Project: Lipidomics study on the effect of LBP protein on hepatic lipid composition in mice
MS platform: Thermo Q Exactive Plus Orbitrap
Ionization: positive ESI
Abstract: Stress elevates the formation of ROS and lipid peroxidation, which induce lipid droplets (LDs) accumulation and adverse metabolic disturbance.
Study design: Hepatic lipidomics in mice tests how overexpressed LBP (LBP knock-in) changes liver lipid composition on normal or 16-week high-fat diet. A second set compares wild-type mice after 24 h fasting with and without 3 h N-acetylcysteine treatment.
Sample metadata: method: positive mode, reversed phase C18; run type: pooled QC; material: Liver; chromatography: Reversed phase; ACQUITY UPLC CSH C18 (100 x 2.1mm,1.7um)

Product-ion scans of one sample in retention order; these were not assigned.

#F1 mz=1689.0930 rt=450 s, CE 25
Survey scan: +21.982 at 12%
strong (>30%): 184.073
medium (5-30%): 185.076 830.567 831.570
weak (<5%): 86.097

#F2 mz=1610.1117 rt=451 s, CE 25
strong (>30%): 184.073
medium (5-30%): 185.076 830.568 831.571
weak (<5%): 86.097 780.552 781.556

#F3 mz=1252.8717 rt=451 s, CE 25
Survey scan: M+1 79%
strong (>30%): 394.345 599.502
medium (5-30%): 313.272

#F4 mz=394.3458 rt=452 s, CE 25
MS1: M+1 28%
strong (>30%): 394.346
weak (<5%): 98.583

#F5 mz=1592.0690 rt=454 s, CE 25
strong (>30%): 184.073
medium (5-30%): 185.076 830.568 831.572
weak (<5%): 86.097

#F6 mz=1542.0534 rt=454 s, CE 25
strong (>30%): 184.073
medium (5-30%): 780.552
weak (<5%): 86.097

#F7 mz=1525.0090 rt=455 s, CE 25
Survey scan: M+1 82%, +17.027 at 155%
strong (>30%): 621.487 622.490
medium (5-30%): 184.073
weak (<5%): 81.070 95.086 237.221 311.258

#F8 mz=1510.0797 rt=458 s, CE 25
strong (>30%): 184.073
medium (5-30%): 730.537 780.553
weak (<5%): 86.097 1510.084

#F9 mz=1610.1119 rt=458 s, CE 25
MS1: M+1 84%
strong (>30%): 184.073
medium (5-30%): 780.552 830.568
weak (<5%): 86.097

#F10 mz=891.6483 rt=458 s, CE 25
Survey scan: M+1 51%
strong (>30%): 149.074 426.299 503.329 521.340 761.585 873.636
medium (5-30%): 261.126 444.310 485.318 633.392

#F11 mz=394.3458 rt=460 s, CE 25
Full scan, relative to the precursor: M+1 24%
strong (>30%): 394.346
weak (<5%): 301.229 323.259

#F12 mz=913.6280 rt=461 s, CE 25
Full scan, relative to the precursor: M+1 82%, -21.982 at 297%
strong (>30%): 913.628
weak (<5%): 94.066 121.089 184.073 204.042 218.057 301.240 610.491 895.611

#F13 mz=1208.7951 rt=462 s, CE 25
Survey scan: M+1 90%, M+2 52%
strong (>30%): 201.091 257.153
medium (5-30%): 219.174 259.169 675.351 727.382 731.414 783.445 839.509 895.570

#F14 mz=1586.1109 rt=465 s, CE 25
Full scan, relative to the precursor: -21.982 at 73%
strong (>30%): 184.073
medium (5-30%): 185.076
weak (<5%): 86.097 756.553 757.556 830.568 831.570

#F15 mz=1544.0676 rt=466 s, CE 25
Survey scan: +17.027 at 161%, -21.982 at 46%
strong (>30%): 184.073
medium (5-30%): 756.552
weak (<5%): 86.097

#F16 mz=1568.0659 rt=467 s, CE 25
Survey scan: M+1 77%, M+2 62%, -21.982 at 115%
strong (>30%): 184.073
medium (5-30%): 86.097 779.537 780.550 806.569
weak (<5%): 146.981 778.532

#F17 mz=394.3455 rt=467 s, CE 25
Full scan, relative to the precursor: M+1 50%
strong (>30%): 394.346
weak (<5%): 301.202 301.246

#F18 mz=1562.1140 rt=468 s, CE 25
strong (>30%): 184.073
medium (5-30%): 185.076 756.552 757.555 806.568 807.571
weak (<5%): 86.097

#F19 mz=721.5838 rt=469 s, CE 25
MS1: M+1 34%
strong (>30%): 184.073
weak (<5%): 86.097

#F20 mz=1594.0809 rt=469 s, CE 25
strong (>30%): 184.073
medium (5-30%): 806.567
weak (<5%): 86.097

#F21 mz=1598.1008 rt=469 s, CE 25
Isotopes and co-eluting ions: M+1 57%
strong (>30%): 184.073
medium (5-30%): 86.097 185.076 792.553 806.567
weak (<5%): 669.484 810.495

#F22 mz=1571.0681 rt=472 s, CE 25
strong (>30%): 184.073
medium (5-30%): 185.076 781.555 782.562
weak (<5%): 86.097 186.077 780.551

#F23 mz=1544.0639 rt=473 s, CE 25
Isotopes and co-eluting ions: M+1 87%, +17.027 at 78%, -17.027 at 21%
strong (>30%): 184.073
medium (5-30%): 756.552 806.568
weak (<5%): 86.097

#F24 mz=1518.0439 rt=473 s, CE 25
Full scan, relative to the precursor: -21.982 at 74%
strong (>30%): 184.073
medium (5-30%): 756.552 780.552
weak (<5%): 86.097

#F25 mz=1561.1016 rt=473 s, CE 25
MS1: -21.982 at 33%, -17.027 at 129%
strong (>30%): 184.073
medium (5-30%): 185.076 780.552 781.556
weak (<5%): 86.097 1561.106

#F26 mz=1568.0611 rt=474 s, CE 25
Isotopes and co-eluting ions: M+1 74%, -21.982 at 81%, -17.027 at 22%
strong (>30%): 184.073
medium (5-30%): 780.551 806.569
weak (<5%): 86.097

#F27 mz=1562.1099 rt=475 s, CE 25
strong (>30%): 184.073
medium (5-30%): 756.552 806.568
weak (<5%): 86.097 1562.112

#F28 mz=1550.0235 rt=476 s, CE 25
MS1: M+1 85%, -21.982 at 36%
strong (>30%): 184.073 621.487 647.502
medium (5-30%): 146.982 619.469 620.472 743.460 744.463 802.535 803.537

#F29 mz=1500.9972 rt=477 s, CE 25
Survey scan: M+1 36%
strong (>30%): 184.073 597.487 598.490 621.487 622.490
medium (5-30%): 91.054 95.086 311.257 312.261
weak (<5%): 81.070

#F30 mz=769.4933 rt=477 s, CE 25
strong (>30%): 88.112 184.073 195.002
medium (5-30%): 89.116 185.076 575.502 597.484 769.494

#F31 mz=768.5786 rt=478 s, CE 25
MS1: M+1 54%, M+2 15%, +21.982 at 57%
strong (>30%): 88.112 184.073
weak (<5%): 86.097

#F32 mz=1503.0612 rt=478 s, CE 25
strong (>30%): 184.073
medium (5-30%): 756.552

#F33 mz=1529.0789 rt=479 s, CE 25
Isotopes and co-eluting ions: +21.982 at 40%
strong (>30%): 184.073
medium (5-30%): 782.568

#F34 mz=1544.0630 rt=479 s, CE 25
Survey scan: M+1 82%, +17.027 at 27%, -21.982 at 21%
strong (>30%): 184.073
medium (5-30%): 782.568
weak (<5%): 86.097

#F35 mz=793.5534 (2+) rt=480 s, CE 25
strong (>30%): 184.073
medium (5-30%): 185.076 576.505 604.528 793.556
weak (<5%): 86.097 621.484 624.506 652.534 804.548

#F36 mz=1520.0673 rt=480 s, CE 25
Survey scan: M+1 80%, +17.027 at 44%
strong (>30%): 184.073
medium (5-30%): 782.569
weak (<5%): 86.097

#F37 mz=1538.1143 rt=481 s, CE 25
strong (>30%): 184.073
medium (5-30%): 185.076 756.553 757.556 782.568 783.572
weak (<5%): 86.097

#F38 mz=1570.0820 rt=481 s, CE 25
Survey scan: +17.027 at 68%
strong (>30%): 184.073
medium (5-30%): 185.076 782.568 783.571
weak (<5%): 86.097

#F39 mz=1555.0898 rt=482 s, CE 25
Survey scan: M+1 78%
strong (>30%): 184.073
medium (5-30%): 782.568
weak (<5%): 86.097 804.549 805.553

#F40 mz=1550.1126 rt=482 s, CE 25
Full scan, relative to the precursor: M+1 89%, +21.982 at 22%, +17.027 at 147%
strong (>30%): 184.073
medium (5-30%): 768.552 782.567
weak (<5%): 86.097 1550.112

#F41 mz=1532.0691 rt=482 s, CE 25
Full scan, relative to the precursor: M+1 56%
strong (>30%): 184.073
medium (5-30%): 782.567
weak (<5%): 86.097

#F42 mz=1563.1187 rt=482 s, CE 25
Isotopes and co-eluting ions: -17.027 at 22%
strong (>30%): 184.073
medium (5-30%): 185.076 782.567
weak (<5%): 86.097 780.551 781.555 783.570 1563.119

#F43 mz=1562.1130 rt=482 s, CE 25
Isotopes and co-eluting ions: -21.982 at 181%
strong (>30%): 184.073
medium (5-30%): 780.551 782.568
weak (<5%): 86.097 1562.116

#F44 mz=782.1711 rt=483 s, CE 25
strong (>30%): 184.073
weak (<5%): 86.097

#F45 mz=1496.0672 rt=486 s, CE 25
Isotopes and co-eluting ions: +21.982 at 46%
strong (>30%): 184.073
medium (5-30%): 185.076 782.568 783.572

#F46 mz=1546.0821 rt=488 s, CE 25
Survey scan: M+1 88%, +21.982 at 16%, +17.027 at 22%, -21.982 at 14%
strong (>30%): 184.073
medium (5-30%): 782.568
weak (<5%): 86.097

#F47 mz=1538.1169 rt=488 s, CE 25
strong (>30%): 184.073
medium (5-30%): 756.553 782.568
weak (<5%): 86.097 1538.115

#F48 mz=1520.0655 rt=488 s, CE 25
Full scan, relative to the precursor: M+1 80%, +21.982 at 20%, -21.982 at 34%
strong (>30%): 184.073
medium (5-30%): 756.552 782.569
weak (<5%): 86.097

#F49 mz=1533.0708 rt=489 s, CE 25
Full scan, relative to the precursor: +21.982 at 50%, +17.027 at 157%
strong (>30%): 184.073
medium (5-30%): 86.097 185.077 595.469 719.462 757.554 778.533
weak (<5%): 146.981 756.557

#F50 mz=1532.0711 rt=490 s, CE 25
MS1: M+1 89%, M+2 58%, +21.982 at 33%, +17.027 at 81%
strong (>30%): 184.073
medium (5-30%): 756.552
weak (<5%): 86.097 794.570

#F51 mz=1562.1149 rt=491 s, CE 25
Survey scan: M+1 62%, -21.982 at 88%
strong (>30%): 184.073
medium (5-30%): 756.552 806.567
weak (<5%): 86.097 1562.114

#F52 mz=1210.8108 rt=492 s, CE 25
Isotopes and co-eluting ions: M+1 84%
strong (>30%): 259.169
weak (<5%): 203.106 415.174

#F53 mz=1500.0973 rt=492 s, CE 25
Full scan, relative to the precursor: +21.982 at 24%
strong (>30%): 184.073
medium (5-30%): 744.553 756.552
weak (<5%): 86.097 1500.100

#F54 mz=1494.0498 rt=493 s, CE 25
strong (>30%): 184.073
medium (5-30%): 756.552

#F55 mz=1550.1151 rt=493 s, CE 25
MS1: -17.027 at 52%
strong (>30%): 184.073
medium (5-30%): 185.076
weak (<5%): 86.097 756.552 757.556 794.570 795.573

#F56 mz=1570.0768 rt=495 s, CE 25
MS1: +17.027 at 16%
strong (>30%): 184.073
medium (5-30%): 806.567
weak (<5%): 86.097

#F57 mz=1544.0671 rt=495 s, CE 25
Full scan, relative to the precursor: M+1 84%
strong (>30%): 184.073
medium (5-30%): 806.568
weak (<5%): 86.097

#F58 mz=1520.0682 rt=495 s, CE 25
strong (>30%): 184.073
medium (5-30%): 756.552 806.568

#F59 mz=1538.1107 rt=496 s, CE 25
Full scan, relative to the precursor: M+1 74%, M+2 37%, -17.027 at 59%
strong (>30%): 184.073
medium (5-30%): 756.552 782.567 1538.109
weak (<5%): 86.097 185.077

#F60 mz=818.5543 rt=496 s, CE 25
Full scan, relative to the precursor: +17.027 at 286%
strong (>30%): 184.073
medium (5-30%): 86.097 196.073
weak (<5%): 185.076 550.326 645.483 646.487 818.559

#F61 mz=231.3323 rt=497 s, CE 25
strong (>30%): 98.895 110.938 116.004

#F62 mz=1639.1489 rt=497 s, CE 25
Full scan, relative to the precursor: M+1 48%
strong (>30%): 184.073
medium (5-30%): 86.097 185.076 806.568 807.572 832.584 833.587
weak (<5%): 1639.146

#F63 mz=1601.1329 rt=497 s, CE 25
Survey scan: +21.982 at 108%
strong (>30%): 184.073
medium (5-30%): 86.097 185.076 794.567 795.573 806.567 807.570

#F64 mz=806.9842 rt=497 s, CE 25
strong (>30%): 184.073
weak (<5%): 86.097

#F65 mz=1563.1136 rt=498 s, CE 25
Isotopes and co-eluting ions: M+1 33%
strong (>30%): 184.073
medium (5-30%): 185.076 756.553 757.555 806.568 807.571
weak (<5%): 86.097 1563.117

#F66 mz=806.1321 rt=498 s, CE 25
strong (>30%): 184.073
weak (<5%): 86.097

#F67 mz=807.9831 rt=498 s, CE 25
strong (>30%): 184.073
medium (5-30%): 185.076
weak (<5%): 86.097

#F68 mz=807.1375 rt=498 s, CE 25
strong (>30%): 184.073
medium (5-30%): 86.097
weak (<5%): 125.000

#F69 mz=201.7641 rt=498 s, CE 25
strong (>30%): 79.799 87.253 102.478 149.225

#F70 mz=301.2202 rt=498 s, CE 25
strong (>30%): 126.924 206.007 282.784

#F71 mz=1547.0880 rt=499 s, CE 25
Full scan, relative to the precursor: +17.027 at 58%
strong (>30%): 184.073
medium (5-30%): 185.076 806.567 807.571

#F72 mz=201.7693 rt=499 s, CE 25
strong (>30%): 85.427 89.232

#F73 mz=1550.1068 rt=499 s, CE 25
strong (>30%): 184.073
medium (5-30%): 744.552 806.567
weak (<5%): 86.097 1550.114

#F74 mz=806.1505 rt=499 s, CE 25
strong (>30%): 184.073
weak (<5%): 86.097

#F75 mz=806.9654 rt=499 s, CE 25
strong (>30%): 184.073
medium (5-30%): 86.097

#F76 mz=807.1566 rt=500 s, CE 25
strong (>30%): 184.073
medium (5-30%): 86.097
weak (<5%): 125.000 185.077

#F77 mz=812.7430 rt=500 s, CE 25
strong (>30%): 184.073 185.077 186.078
medium (5-30%): 86.097 187.081 188.082 301.215 627.533
weak (<5%): 87.100 341.303

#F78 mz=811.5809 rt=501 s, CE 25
strong (>30%): 184.073 185.076 186.077
medium (5-30%): 86.097 187.081 811.585
weak (<5%): 125.000 188.082

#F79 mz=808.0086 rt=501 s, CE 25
strong (>30%): 184.073
medium (5-30%): 185.076
weak (<5%): 86.097

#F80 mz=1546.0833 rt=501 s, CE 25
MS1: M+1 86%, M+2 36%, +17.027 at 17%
strong (>30%): 184.073
medium (5-30%): 806.567
weak (<5%): 86.097

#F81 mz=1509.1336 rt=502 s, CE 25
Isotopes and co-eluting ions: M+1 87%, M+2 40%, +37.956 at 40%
strong (>30%): 184.073
medium (5-30%): 806.568
weak (<5%): 86.097 703.574

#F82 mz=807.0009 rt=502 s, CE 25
strong (>30%): 184.073
weak (<5%): 86.097

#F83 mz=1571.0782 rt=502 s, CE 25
strong (>30%): 184.073
medium (5-30%): 185.076 806.568 807.571
weak (<5%): 86.097

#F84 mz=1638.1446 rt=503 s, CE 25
strong (>30%): 184.073
medium (5-30%): 185.076 806.568 807.571 832.584 833.587
weak (<5%): 86.097

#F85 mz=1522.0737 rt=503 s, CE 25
strong (>30%): 184.073
medium (5-30%): 185.076 806.570 807.573 808.574
weak (<5%): 86.097

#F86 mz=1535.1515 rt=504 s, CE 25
strong (>30%): 184.073
medium (5-30%): 185.076 833.587
weak (<5%): 86.097 832.584

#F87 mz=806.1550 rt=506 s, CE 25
strong (>30%): 184.073
weak (<5%): 86.097

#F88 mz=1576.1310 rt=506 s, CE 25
strong (>30%): 184.073
medium (5-30%): 86.097 770.569 806.568
weak (<5%): 1576.121

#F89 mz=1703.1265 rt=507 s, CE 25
strong (>30%): 184.073
medium (5-30%): 86.097 185.076 806.567 807.572

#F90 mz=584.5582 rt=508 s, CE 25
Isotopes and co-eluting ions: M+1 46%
strong (>30%): 584.560
medium (5-30%): 283.262 300.289 311.293 328.320
weak (<5%): 146.133 146.148 318.298 522.524

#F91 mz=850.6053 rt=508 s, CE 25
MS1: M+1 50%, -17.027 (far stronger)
strong (>30%): 184.073 577.517
medium (5-30%): 551.502 806.567
weak (<5%): 81.070 86.097 95.086 576.504 623.503

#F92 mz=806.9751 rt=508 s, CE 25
strong (>30%): 184.073
medium (5-30%): 86.097

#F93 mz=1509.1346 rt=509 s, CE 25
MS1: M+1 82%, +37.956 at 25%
strong (>30%): 184.073
medium (5-30%): 806.568
weak (<5%): 86.097 703.574

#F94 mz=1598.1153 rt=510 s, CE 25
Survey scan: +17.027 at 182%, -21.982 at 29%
strong (>30%): 184.073
medium (5-30%): 185.076 806.568 807.571
weak (<5%): 86.097

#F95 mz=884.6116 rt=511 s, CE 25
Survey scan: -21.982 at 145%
strong (>30%): 184.073 884.607
weak (<5%): 86.097

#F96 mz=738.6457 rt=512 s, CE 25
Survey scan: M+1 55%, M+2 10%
strong (>30%): 184.073
weak (<5%): 86.097 597.486

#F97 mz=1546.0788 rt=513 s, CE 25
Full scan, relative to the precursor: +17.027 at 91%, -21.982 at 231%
strong (>30%): 184.073
medium (5-30%): 782.568 806.567 832.584
weak (<5%): 86.097

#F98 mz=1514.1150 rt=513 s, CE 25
strong (>30%): 184.073
medium (5-30%): 185.076 732.553 783.571
weak (<5%): 86.097 733.556 782.568

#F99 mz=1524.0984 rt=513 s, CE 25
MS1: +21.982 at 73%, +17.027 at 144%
strong (>30%): 184.073
medium (5-30%): 185.076 732.553 733.556
weak (<5%): 86.097

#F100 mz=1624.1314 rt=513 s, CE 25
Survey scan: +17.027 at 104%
strong (>30%): 184.073
medium (5-30%): 86.097 185.076 832.584 833.587
